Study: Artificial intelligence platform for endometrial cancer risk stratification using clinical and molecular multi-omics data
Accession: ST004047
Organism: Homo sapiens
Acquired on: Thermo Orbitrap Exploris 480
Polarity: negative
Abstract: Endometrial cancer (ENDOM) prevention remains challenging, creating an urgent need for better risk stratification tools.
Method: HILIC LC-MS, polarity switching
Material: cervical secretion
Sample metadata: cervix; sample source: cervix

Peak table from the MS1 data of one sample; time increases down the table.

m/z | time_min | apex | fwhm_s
536.253 | 3.53 | 3.3e5 | 10
883.533 | 3.54 | 2.7e6 | 6
413.277 | 3.54 | 1.4e6 | 7
148.044 | 3.54 | 1.2e6 | 7
881.518 | 3.54 | 1.1e6 | 5
368.042 | 3.54 | 6.2e5 | 6
832.511 | 3.54 | 4.1e5 | 5
856.510 | 3.54 | 3.1e5 | 8
98.061 | 3.54 | 2.5e5 | 6
860.609 | 3.54 | 2.5e5 | 5
723.497 | 3.54 | 2.2e5 | 4
582.378 | 3.55 | 2.7e6 | 3
887.558 | 3.55 | 2.6e6 | 6
197.068 | 3.55 | 1.5e6 | 9
490.330 | 3.55 | 1.0e6 | 5
526.361 | 3.55 | 7.0e5 | 6
328.080 | 3.55 | 5.9e5 | 9
206.155 | 3.55 | 4.7e5 | 35
538.352 | 3.55 | 3.7e5 | 5
106.041 | 3.55 | 3.3e5 | 49
171.041 | 3.55 | 3.2e5 | 20
324.120 | 3.55 | 3.2e5 | 11
98.021 | 3.55 | 2.6e5 | 13
204.028 | 3.55 | 2.5e5 | 7
580.362 | 3.56 | 3.1e6 | 5
138.056 | 3.56 | 2.2e6 | 7
115.040 | 3.56 | 2.0e6 | 7
810.529 | 3.56 | 1.9e6 | 6
215.033 | 3.56 | 1.3e6 | 9
507.329 | 3.56 | 1.1e6 | 5
488.315 | 3.56 | 1.1e6 | 6
225.063 | 3.56 | 8.0e5 | 7
556.317 | 3.56 | 6.1e5 | 3
791.797 | 3.56 | 5.9e5 | 43
789.361 | 3.56 | 5.0e5 | 5
217.030 | 3.56 | 4.6e5 | 9
838.558 | 3.56 | 3.7e5 | 7
307.130 | 3.56 | 3.3e5 | 9
806.497 | 3.56 | 3.2e5 | 7
98.036 | 3.56 | 2.5e5 | 7
331.059 | 3.56 | 2.4e5 | 9
156.030 | 3.56 | 2.2e5 | 7
857.518 | 3.57 | 2.9e6 | 6
808.511 | 3.57 | 4.0e5 | 8
314.208 | 3.57 | 3.5e5 | 7
171.103 | 3.57 | 3.3e5 | 54
397.253 | 3.57 | 3.0e5 | 11
522.274 | 3.57 | 3.0e5 | 4
427.228 | 3.57 | 2.8e5 | 7
285.207 | 3.57 | 2.6e5 | 9
296.100 | 3.58 | 2.6e6 | 7
859.532 | 3.58 | 2.0e6 | 7
415.264 | 3.58 | 1.4e6 | 15
526.294 | 3.58 | 5.5e5 | 14
290.042 | 3.58 | 4.8e5 | 6
146.028 | 3.58 | 3.0e5 | 7
453.155 | 3.58 | 2.8e5 | 7
199.038 | 3.60 | 2.5e6 | 7
861.548 | 3.60 | 1.7e6 | 7
579.349 | 3.60 | 6.4e5 | 5
784.513 | 3.60 | 4.1e5 | 6
378.203 | 3.60 | 3.9e5 | 9
301.123 | 3.60 | 3.6e5 | 11
554.303 | 3.60 | 3.5e5 | 5
82.030 | 3.60 | 3.1e5 | 15
360.109 | 3.60 | 2.6e5 | 7
293.114 | 3.60 | 2.5e5 | 7
220.101 | 3.60 | 2.3e5 | 8
287.143 | 3.60 | 2.2e5 | 7
243.018 | 3.61 | 1.8e6 | 6
160.007 | 3.61 | 1.4e6 | 13
524.278 | 3.61 | 1.2e6 | 5
528.310 | 3.61 | 1.2e6 | 13
786.529 | 3.61 | 1.1e6 | 6
450.299 | 3.61 | 7.7e5 | 5
348.193 | 3.61 | 7.0e5 | 7
110.061 | 3.61 | 5.7e5 | 14
184.061 | 3.61 | 5.6e5 | 10
70.030 | 3.61 | 4.5e5 | 11
593.357 | 3.61 | 3.7e5 | 6
556.352 | 3.61 | 3.7e5 | 6
534.356 | 3.61 | 3.3e5 | 7
460.283 | 3.61 | 3.3e5 | 5
263.031 | 3.61 | 2.9e5 | 7
284.125 | 3.61 | 2.8e5 | 17
120.012 | 3.61 | 2.7e5 | 13
265.075 | 3.61 | 2.5e5 | 7
574.424 | 3.61 | 2.3e5 | 3
558.237 | 3.61 | 2.3e5 | 9
154.051 | 3.62 | 1.1e6 | 14
788.544 | 3.62 | 9.2e5 | 7
177.991 | 3.62 | 4.5e5 | 31
344.017 | 3.62 | 4.3e5 | 21
494.242 | 3.62 | 3.9e5 | 11
152.072 | 3.62 | 3.9e5 | 13
608.393 | 3.62 | 2.4e5 | 5
552.308 | 3.62 | 2.4e5 | 4
384.154 | 3.62 | 2.4e5 | 7
269.151 | 3.63 | 8.4e5 | 6
602.347 | 3.63 | 5.9e5 | 5
